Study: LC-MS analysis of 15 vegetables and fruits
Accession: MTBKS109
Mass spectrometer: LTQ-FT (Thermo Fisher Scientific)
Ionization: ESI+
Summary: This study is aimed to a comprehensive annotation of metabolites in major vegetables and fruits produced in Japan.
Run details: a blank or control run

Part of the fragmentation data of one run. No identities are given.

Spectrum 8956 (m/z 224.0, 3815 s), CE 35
m/z | rel. int.
182.3 | 4
182.9 | 100
188.0 | 1
196.1 | 1
200.9 | 5
204.0 | 1
206.0 | 1
206.9 | 7
208.0 | 8
210.0 | 1
214.9 | 2

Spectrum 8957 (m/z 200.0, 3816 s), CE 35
m/z | rel. int.
70.9 | 3
80.8 | 2
81.9 | 2
82.9 | 4
84.0 | 4
85.0 | 4
86.1 | 3
93.0 | 2
94.0 | 3
94.9 | 4
96.1 | 3
97.0 | 4
97.9 | 5
99.9 | 2
108.0 | 2
111.8 | 3
125.1 | 2
158.8 | 100
164.0 | 4
172.2 | 2
181.9 | 12
183.0 | 3

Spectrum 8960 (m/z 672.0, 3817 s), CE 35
m/z | rel. int.
219.0 | 12
223.2 | 24
250.9 | 21
327.3 | 46
339.9 | 100
353.1 | 74
372.3 | 16
381.0 | 13
427.6 | 17
435.6 | 22
455.1 | 55
473.2 | 19
485.2 | 25
513.0 | 88
583.9 | 21
592.2 | 20
609.1 | 91
624.0 | 12
625.7 | 78
634.1 | 37
653.5 | 88
654.3 | 95

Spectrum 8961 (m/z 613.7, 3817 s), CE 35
m/z | rel. int.
237.2 | 31
306.5 | 49
307.4 | 51
343.6 | 48
393.8 | 31
397.3 | 83
415.3 | 24
423.5 | 96
454.8 | 100
473.1 | 48
501.6 | 25
525.6 | 58
532.0 | 26
538.6 | 33
541.6 | 26
566.3 | 25
583.0 | 26
594.3 | 26
595.1 | 53
595.8 | 52
599.9 | 40
613.4 | 45

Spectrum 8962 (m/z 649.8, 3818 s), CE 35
m/z | rel. int.
293.0 | 22
309.0 | 23
366.6 | 28
376.9 | 50
387.4 | 44
403.3 | 16
411.2 | 47
437.3 | 39
445.3 | 52
454.8 | 54
513.5 | 36
534.5 | 34
553.2 | 40
572.0 | 47
586.2 | 73
603.5 | 79
612.2 | 27
621.4 | 48
626.0 | 100
631.4 | 64
632.1 | 74
649.5 | 84

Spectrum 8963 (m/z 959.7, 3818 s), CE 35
m/z | rel. int.
547.2 | 70
730.9 | 28
877.7 | 28
905.3 | 16
913.5 | 12
939.5 | 100
941.5 | 28

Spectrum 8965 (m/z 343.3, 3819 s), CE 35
m/z | rel. int.
269.2 | 1
307.2 | 4
325.2 | 100

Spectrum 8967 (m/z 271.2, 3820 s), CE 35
m/z | rel. int.
97.0 | 2
110.9 | 3
120.9 | 3
128.8 | 3
143.0 | 3
147.1 | 11
157.0 | 3
161.0 | 3
169.0 | 2
173.0 | 4
193.3 | 6
201.1 | 3
211.1 | 6
215.1 | 4
225.1 | 4
228.5 | 3
229.3 | 7
229.9 | 4
235.2 | 4
238.9 | 4
253.1 | 100
271.0 | 4

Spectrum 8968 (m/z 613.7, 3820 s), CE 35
m/z | rel. int.
221.3 | 24
305.4 | 65
306.5 | 54
307.3 | 78
308.2 | 21
349.5 | 40
357.0 | 33
359.4 | 34
364.1 | 49
366.8 | 23
415.3 | 27
455.2 | 57
457.4 | 22
473.3 | 21
508.8 | 23
535.0 | 24
552.2 | 32
566.0 | 54
568.5 | 39
576.9 | 30
595.1 | 100
595.9 | 31

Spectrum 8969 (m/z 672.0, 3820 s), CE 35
m/z | rel. int.
265.0 | 77
302.3 | 41
318.5 | 24
363.0 | 33
435.3 | 71
455.0 | 100
461.2 | 29
466.2 | 34
467.3 | 24
473.4 | 71
513.0 | 31
536.0 | 44
559.3 | 39
589.4 | 32
625.1 | 41
636.7 | 59
639.0 | 28
649.5 | 38
653.4 | 31
654.2 | 31
655.1 | 50
660.8 | 35

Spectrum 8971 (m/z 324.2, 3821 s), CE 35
m/z | rel. int.
212.1 | 3
268.1 | 100

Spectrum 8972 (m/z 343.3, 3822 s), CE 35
m/z | rel. int.
307.3 | 4
325.2 | 100

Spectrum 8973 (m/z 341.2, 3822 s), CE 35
m/z | rel. int.
106.9 | 2
109.0 | 2
121.0 | 3
135.0 | 3
147.0 | 1
161.0 | 1
163.1 | 2
173.1 | 2
175.2 | 1
189.0 | 1
223.1 | 1
231.2 | 2
245.2 | 1
247.3 | 4
253.1 | 1
267.2 | 1
283.2 | 3
299.4 | 1
300.2 | 1
305.3 | 3
323.3 | 100

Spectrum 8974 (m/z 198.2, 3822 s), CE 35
m/z | rel. int.
66.8 | 16
68.9 | 42
71.8 | 15
78.9 | 28
80.9 | 45
82.9 | 100
85.9 | 19
92.9 | 42
94.8 | 54
96.1 | 12
96.9 | 96
99.9 | 26
106.9 | 49
108.9 | 14
111.0 | 34
113.9 | 31
121.0 | 53
124.9 | 18
128.0 | 31
134.9 | 12
163.1 | 12
180.0 | 23

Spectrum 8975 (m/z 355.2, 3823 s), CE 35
m/z | rel. int.
147.4 | 2
170.8 | 2
189.0 | 1
197.2 | 1
209.1 | 2
227.1 | 1
239.4 | 1
249.0 | 1
261.2 | 2
267.0 | 2
282.3 | 2
295.2 | 2
309.2 | 2
311.1 | 2
313.8 | 52
319.3 | 6
327.1 | 4
330.4 | 1
331.6 | 5
337.2 | 100
338.3 | 2

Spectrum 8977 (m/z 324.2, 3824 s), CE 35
m/z | rel. int.
212.0 | 3
268.1 | 100
306.0 | 1

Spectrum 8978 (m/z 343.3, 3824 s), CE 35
m/z | rel. int.
247.1 | 1
301.8 | 2
307.2 | 3
325.2 | 100

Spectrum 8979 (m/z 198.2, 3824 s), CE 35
m/z | rel. int.
66.8 | 17
68.9 | 46
71.9 | 19
78.9 | 15
80.9 | 35
82.9 | 90
86.0 | 20
92.9 | 42
94.9 | 51
96.9 | 100
99.9 | 38
107.0 | 48
109.0 | 13
111.0 | 33
114.0 | 23
121.0 | 64
124.9 | 22
128.0 | 27
134.9 | 13
139.0 | 18
163.0 | 14
180.2 | 15

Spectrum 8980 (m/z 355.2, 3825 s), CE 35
m/z | rel. int.
116.8 | 1
171.1 | 2
189.2 | 1
199.0 | 1
227.3 | 1
253.2 | 1
261.1 | 1
267.1 | 3
282.4 | 1
295.0 | 1
309.2 | 3
313.8 | 39
319.3 | 6
327.2 | 3
331.4 | 5
332.0 | 1
337.2 | 100
338.3 | 1

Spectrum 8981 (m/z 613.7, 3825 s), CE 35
m/z | rel. int.
221.1 | 38
306.2 | 23
307.4 | 100
327.3 | 23
337.3 | 35
349.6 | 62
355.2 | 25
362.2 | 24
397.2 | 48
415.2 | 59
455.1 | 60
465.2 | 27
484.3 | 33
510.7 | 22
551.0 | 28
559.4 | 33
568.0 | 26
576.9 | 66
593.8 | 30
595.3 | 93
596.3 | 49
603.9 | 31

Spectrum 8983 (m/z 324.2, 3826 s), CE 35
m/z | rel. int.
212.0 | 4
268.1 | 100
306.3 | 1

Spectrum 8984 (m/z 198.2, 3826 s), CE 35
m/z | rel. int.
66.8 | 17
68.9 | 52
72.0 | 17
78.9 | 24
80.8 | 52
82.9 | 90
85.9 | 17
92.9 | 43
94.9 | 51
97.0 | 100
99.9 | 49
106.8 | 70
109.0 | 15
110.9 | 40
113.9 | 37
121.0 | 56
124.9 | 18
128.0 | 27
135.0 | 22
156.1 | 17
180.0 | 31
181.1 | 19

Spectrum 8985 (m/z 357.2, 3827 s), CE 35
m/z | rel. int.
225.1 | 1
245.3 | 3
263.3 | 1
267.1 | 1
269.1 | 1
283.1 | 2
303.1 | 2
315.9 | 4
321.3 | 10
339.2 | 100

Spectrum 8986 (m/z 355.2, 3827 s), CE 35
m/z | rel. int.
147.0 | 3
161.0 | 2
173.0 | 1
181.1 | 1
207.2 | 1
222.9 | 1
243.2 | 3
261.2 | 2
266.9 | 3
282.4 | 4
309.3 | 3
312.6 | 2
313.8 | 45
319.3 | 3
327.3 | 6
331.6 | 6
337.2 | 100
338.2 | 2
345.9 | 1

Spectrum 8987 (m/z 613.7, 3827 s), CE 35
m/z | rel. int.
305.5 | 47
306.3 | 56
307.3 | 90
311.5 | 23
313.2 | 33
315.2 | 22
320.9 | 19
331.4 | 31
389.2 | 19
397.3 | 51
413.3 | 19
415.3 | 51
427.5 | 23
455.2 | 18
487.1 | 25
554.2 | 25
568.0 | 30
578.2 | 56
588.9 | 31
595.5 | 100
596.3 | 86
603.6 | 22

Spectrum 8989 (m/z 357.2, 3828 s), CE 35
m/z | rel. int.
149.1 | 1
213.1 | 1
241.2 | 2
245.3 | 3
283.3 | 1
298.9 | 1
303.3 | 2
315.9 | 4
321.3 | 10
326.6 | 1
334.2 | 1
339.2 | 100

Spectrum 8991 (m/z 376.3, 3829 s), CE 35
m/z | rel. int.
173.1 | 13
193.3 | 10
237.0 | 7
239.1 | 7
251.6 | 8
267.4 | 7
268.8 | 7
305.3 | 57
309.0 | 9
313.2 | 10
315.4 | 12
320.0 | 10
327.2 | 46
330.8 | 13
331.6 | 18
335.1 | 40
336.0 | 7
340.4 | 17
341.2 | 58
358.2 | 69
359.0 | 100
359.6 | 15

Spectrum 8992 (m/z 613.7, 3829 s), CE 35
m/z | rel. int.
298.0 | 25
305.3 | 44
306.3 | 36
307.2 | 58
309.4 | 25
349.4 | 85
353.0 | 23
411.1 | 69
415.1 | 36
419.0 | 35
455.1 | 100
507.2 | 27
554.0 | 24
555.4 | 43
567.5 | 50
571.3 | 27
572.2 | 27
575.0 | 27
579.0 | 32
595.3 | 84
596.4 | 48
602.7 | 25

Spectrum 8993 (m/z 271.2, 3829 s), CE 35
m/z | rel. int.
92.8 | 3
123.0 | 2
132.8 | 3
143.0 | 4
147.0 | 11
154.9 | 5
156.9 | 5
158.0 | 3
163.1 | 2
175.1 | 5
177.0 | 2
183.0 | 2
193.1 | 3
197.1 | 7
211.0 | 6
212.9 | 2
215.3 | 5
229.1 | 10
235.1 | 6
243.0 | 4
253.1 | 100
271.0 | 6

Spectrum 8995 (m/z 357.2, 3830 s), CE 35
m/z | rel. int.
111.1 | 1
150.9 | 1
189.5 | 2
196.9 | 1
213.3 | 3
229.1 | 1
245.2 | 2
259.2 | 3
263.3 | 1
269.3 | 2
297.1 | 3
303.2 | 2
311.1 | 3
315.3 | 2
316.0 | 3
321.1 | 10
329.0 | 1
339.3 | 100
351.3 | 1

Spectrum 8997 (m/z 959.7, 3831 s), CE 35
m/z | rel. int.
475.2 | 49
684.1 | 27
821.6 | 66
941.2 | 100
959.8 | 32

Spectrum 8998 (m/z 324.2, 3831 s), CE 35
m/z | rel. int.
157.0 | 1
165.1 | 1
181.1 | 1
185.0 | 2
209.1 | 1
211.1 | 2
212.1 | 1
213.1 | 3
237.1 | 1
247.3 | 4
249.3 | 2
251.1 | 1
265.2 | 2
268.0 | 30
269.1 | 100
279.2 | 2
283.2 | 2
289.2 | 2
296.9 | 2
307.1 | 28
308.2 | 2
316.8 | 1

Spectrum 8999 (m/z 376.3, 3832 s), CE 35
m/z | rel. int.
149.1 | 8
199.2 | 8
227.2 | 21
249.2 | 7
294.0 | 15
295.2 | 7
305.4 | 48
308.2 | 9
309.2 | 9
313.0 | 22
327.1 | 36
331.3 | 19
334.3 | 16
335.0 | 30
341.3 | 75
345.2 | 23
352.8 | 9
358.4 | 100
359.2 | 47
362.2 | 7
366.8 | 10
367.7 | 7

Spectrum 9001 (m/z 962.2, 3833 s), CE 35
m/z | rel. int.
680.7 | 22
697.7 | 22
718.6 | 28
792.0 | 29
793.3 | 21
793.9 | 12
814.4 | 32
881.0 | 78
920.1 | 77
943.9 | 100
952.2 | 70

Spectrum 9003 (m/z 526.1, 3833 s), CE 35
m/z | rel. int.
174.8 | 52
176.8 | 36
221.2 | 83
265.1 | 36
304.0 | 39
327.0 | 97
367.2 | 43
385.1 | 74
423.3 | 56
426.7 | 44
455.8 | 64
462.7 | 42
465.9 | 26
467.7 | 56
480.2 | 46
481.0 | 100
484.6 | 31
494.4 | 45
502.4 | 42
507.5 | 26
508.5 | 75
509.2 | 96

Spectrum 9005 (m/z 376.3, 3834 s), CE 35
m/z | rel. int.
193.2 | 16
199.0 | 14
205.2 | 14
210.9 | 18
242.7 | 11
291.8 | 19
293.2 | 16
305.1 | 14
308.3 | 17
313.1 | 17
316.2 | 25
320.4 | 10
327.1 | 63
330.1 | 19
331.2 | 32
333.2 | 11
334.7 | 22
340.1 | 28
341.2 | 42
358.3 | 96
359.0 | 100
367.3 | 13

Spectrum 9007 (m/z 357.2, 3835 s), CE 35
m/z | rel. int.
110.0 | 2
152.8 | 1
219.2 | 1
247.0 | 1
251.4 | 1
254.6 | 2
257.1 | 2
259.2 | 2
267.1 | 3
275.2 | 1
285.3 | 2
309.9 | 3
312.9 | 7
317.1 | 3
318.0 | 3
323.2 | 9
331.2 | 2
336.3 | 2
339.2 | 3
341.2 | 100
342.1 | 5
344.9 | 2

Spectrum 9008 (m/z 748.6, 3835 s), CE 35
m/z | rel. int.
351.2 | 24
422.1 | 18
422.9 | 17
521.2 | 12
529.4 | 19
589.3 | 34
591.3 | 20
636.1 | 17
646.5 | 40
655.9 | 26
711.8 | 42
713.0 | 100
730.2 | 13

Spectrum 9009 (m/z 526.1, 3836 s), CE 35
m/z | rel. int.
166.9 | 16
175.0 | 14
221.0 | 21
250.2 | 24
262.6 | 10
292.6 | 17
311.2 | 34
329.5 | 10
333.4 | 10
341.4 | 20
348.8 | 10
367.1 | 50
385.1 | 15
393.1 | 11
413.9 | 14
438.4 | 10
480.8 | 16
484.7 | 24
506.7 | 24
507.3 | 14
508.2 | 100
509.2 | 62

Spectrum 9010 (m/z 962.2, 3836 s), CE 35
m/z | rel. int.
943.7 | 100
944.3 | 20

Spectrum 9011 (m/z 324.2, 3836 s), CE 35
m/z | rel. int.
121.0 | 2
137.0 | 2
181.1 | 1
211.1 | 2
213.1 | 1
225.0 | 1
237.0 | 1
239.2 | 2
241.2 | 1
247.2 | 4
249.3 | 2
255.2 | 2
265.1 | 2
267.1 | 6
268.2 | 33
269.2 | 100
279.2 | 1
283.9 | 2
306.6 | 1
307.2 | 16
308.4 | 3
309.2 | 1

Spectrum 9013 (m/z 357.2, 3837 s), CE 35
m/z | rel. int.
109.2 | 1
123.1 | 2
126.9 | 2
137.1 | 2
189.0 | 2
247.3 | 4
248.5 | 1
251.1 | 2
265.2 | 3
275.2 | 3
277.0 | 2
292.5 | 1
305.3 | 3
313.2 | 9
315.3 | 2
317.8 | 2
323.3 | 17
329.3 | 2
341.1 | 100
343.0 | 1
344.1 | 4
350.0 | 3

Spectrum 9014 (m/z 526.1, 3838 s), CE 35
m/z | rel. int.
176.1 | 12
177.0 | 19
225.2 | 30
268.1 | 13
309.1 | 20
310.3 | 15
327.1 | 54
338.2 | 15
348.1 | 13
349.7 | 13
367.1 | 12
379.4 | 38
384.8 | 13
385.4 | 13
417.2 | 24
467.2 | 16
484.6 | 16
490.9 | 11
497.1 | 20
507.4 | 82
508.3 | 100
509.3 | 15

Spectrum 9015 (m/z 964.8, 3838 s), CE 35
m/z | rel. int.
538.3 | 58
576.2 | 100
920.4 | 49
962.1 | 12

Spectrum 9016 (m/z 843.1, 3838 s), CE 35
m/z | rel. int.
397.4 | 14
415.5 | 33
444.4 | 40
559.6 | 30
697.0 | 26
715.2 | 40
780.7 | 26
789.7 | 20
806.6 | 86
824.4 | 100
838.8 | 17

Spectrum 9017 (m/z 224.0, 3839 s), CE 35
m/z | rel. int.
164.9 | 2
177.9 | 1
182.9 | 100
196.1 | 1
200.6 | 4
203.6 | 2
206.2 | 4
207.0 | 5
208.0 | 9
210.0 | 1

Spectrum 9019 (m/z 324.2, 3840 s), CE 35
m/z | rel. int.
150.9 | 1
197.2 | 2
211.0 | 1
212.0 | 2
213.1 | 3
240.8 | 1
247.3 | 3
265.3 | 1
266.3 | 1
267.1 | 3
268.2 | 33
269.1 | 100
279.4 | 1
284.1 | 1
289.1 | 3
297.2 | 2
307.1 | 28
308.3 | 4

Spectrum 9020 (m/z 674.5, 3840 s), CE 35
m/z | rel. int.
302.0 | 6
341.1 | 14
345.2 | 10
350.4 | 31
351.8 | 7
371.8 | 21
424.7 | 9
447.6 | 5
455.1 | 21
498.7 | 20
517.3 | 15
528.3 | 26
532.4 | 36
548.0 | 6
569.1 | 8
611.2 | 42
621.6 | 7
628.3 | 11
638.2 | 35
655.8 | 100
657.0 | 61
665.5 | 40

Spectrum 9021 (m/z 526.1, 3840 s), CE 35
m/z | rel. int.
221.5 | 21
290.3 | 38
303.3 | 30
309.1 | 25
327.4 | 30
339.2 | 37
340.2 | 17
349.3 | 27
367.0 | 71
368.3 | 33
368.9 | 23
379.5 | 30
385.3 | 22
402.1 | 18
451.4 | 20
479.4 | 39
484.8 | 40
490.2 | 21
504.3 | 18
507.3 | 100
508.4 | 90
509.3 | 100

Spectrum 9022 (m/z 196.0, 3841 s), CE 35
m/z | rel. int.
79.2 | 3
80.9 | 4
88.8 | 6
124.0 | 3
133.1 | 3
133.9 | 3
134.9 | 3
135.6 | 2
136.9 | 7
137.9 | 2
139.0 | 38
141.0 | 3
150.5 | 3
151.8 | 14
154.9 | 100
163.8 | 3
168.0 | 13
172.9 | 2
175.4 | 29
178.0 | 33
184.3 | 5
187.1 | 7

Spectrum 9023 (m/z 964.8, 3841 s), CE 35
m/z | rel. int.
565.2 | 28
688.0 | 62
846.7 | 100
852.2 | 24
910.2 | 65
918.6 | 28
926.8 | 90
946.7 | 94
965.0 | 94

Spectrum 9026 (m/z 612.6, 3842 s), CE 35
m/z | rel. int.
257.2 | 12
296.9 | 16
298.9 | 17
305.3 | 81
306.3 | 18
309.1 | 12
376.5 | 10
438.5 | 14
477.7 | 14
485.2 | 11
523.3 | 19
547.0 | 12
556.6 | 12
559.1 | 19
566.1 | 20
568.0 | 10
569.1 | 11
576.1 | 16
577.5 | 10
581.2 | 15
594.3 | 100
595.4 | 25

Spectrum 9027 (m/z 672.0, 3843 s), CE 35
m/z | rel. int.
269.1 | 19
309.5 | 16
316.7 | 18
390.4 | 40
408.6 | 31
413.4 | 21
415.3 | 19
439.3 | 21
455.1 | 100
467.2 | 20
469.6 | 15
483.8 | 15
513.4 | 21
525.4 | 26
591.6 | 16
607.9 | 56
625.8 | 16
639.7 | 44
641.1 | 18
653.5 | 67
654.3 | 36
663.2 | 24

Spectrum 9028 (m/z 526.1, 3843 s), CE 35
m/z | rel. int.
235.1 | 31
256.8 | 15
265.3 | 14
271.2 | 18
293.1 | 14
300.8 | 31
309.1 | 25
327.5 | 34
353.1 | 14
359.3 | 17
367.1 | 52
392.9 | 14
453.2 | 22
465.3 | 34
468.5 | 29
479.2 | 24
481.4 | 13
490.3 | 22
505.7 | 17
507.5 | 56
508.6 | 100
509.3 | 36

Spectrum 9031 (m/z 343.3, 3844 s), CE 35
m/z | rel. int.
269.1 | 1
307.2 | 4
325.2 | 100

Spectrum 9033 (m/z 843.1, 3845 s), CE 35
m/z | rel. int.
309.2 | 28
462.9 | 40
558.4 | 32
569.3 | 45
598.0 | 88
602.5 | 34
666.1 | 57
759.3 | 100
796.6 | 64
807.4 | 49
822.7 | 49
825.1 | 32

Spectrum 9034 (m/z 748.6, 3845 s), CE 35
m/z | rel. int.
270.4 | 85
312.1 | 13
366.4 | 23
449.2 | 16
457.9 | 28
519.8 | 13
577.5 | 13
653.3 | 18
682.0 | 20
689.2 | 15
691.1 | 15
692.4 | 12
702.0 | 15
704.1 | 43
713.2 | 35
717.7 | 18
725.2 | 14
727.8 | 33
728.5 | 15
729.9 | 51
730.5 | 100
731.5 | 20

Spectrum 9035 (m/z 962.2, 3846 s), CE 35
m/z | rel. int.
520.3 | 85
826.1 | 19
831.8 | 30
858.4 | 100
890.6 | 72
913.2 | 18
923.9 | 13
939.8 | 30
943.9 | 36
957.6 | 10

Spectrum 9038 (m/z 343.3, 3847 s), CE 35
m/z | rel. int.
247.1 | 2
307.2 | 3
325.2 | 100
326.2 | 1

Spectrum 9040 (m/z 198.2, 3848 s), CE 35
m/z | rel. int.
66.8 | 14
68.9 | 43
70.9 | 13
72.0 | 23
78.9 | 24
80.9 | 45
82.9 | 84
85.9 | 14
92.9 | 42
94.9 | 59
96.8 | 100
99.9 | 28
106.9 | 61
110.9 | 42
114.0 | 28
121.0 | 61
125.0 | 19
128.2 | 11
134.9 | 14
156.1 | 11
163.1 | 19
180.0 | 20

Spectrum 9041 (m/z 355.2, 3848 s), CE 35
m/z | rel. int.
163.1 | 1
189.0 | 2
243.2 | 2
261.2 | 5
267.0 | 4
269.1 | 1
282.4 | 3
285.1 | 2
294.7 | 2
297.2 | 1
309.2 | 2
310.7 | 2
313.8 | 44
319.1 | 4
323.3 | 1
326.7 | 2
327.4 | 4
331.4 | 3
335.2 | 1
337.2 | 100
337.9 | 2

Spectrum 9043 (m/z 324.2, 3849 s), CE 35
m/z | rel. int.
212.0 | 3
268.1 | 100
306.1 | 1

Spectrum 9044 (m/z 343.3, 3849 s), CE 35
m/z | rel. int.
247.2 | 1
281.5 | 1
301.7 | 1
307.2 | 3
325.2 | 100
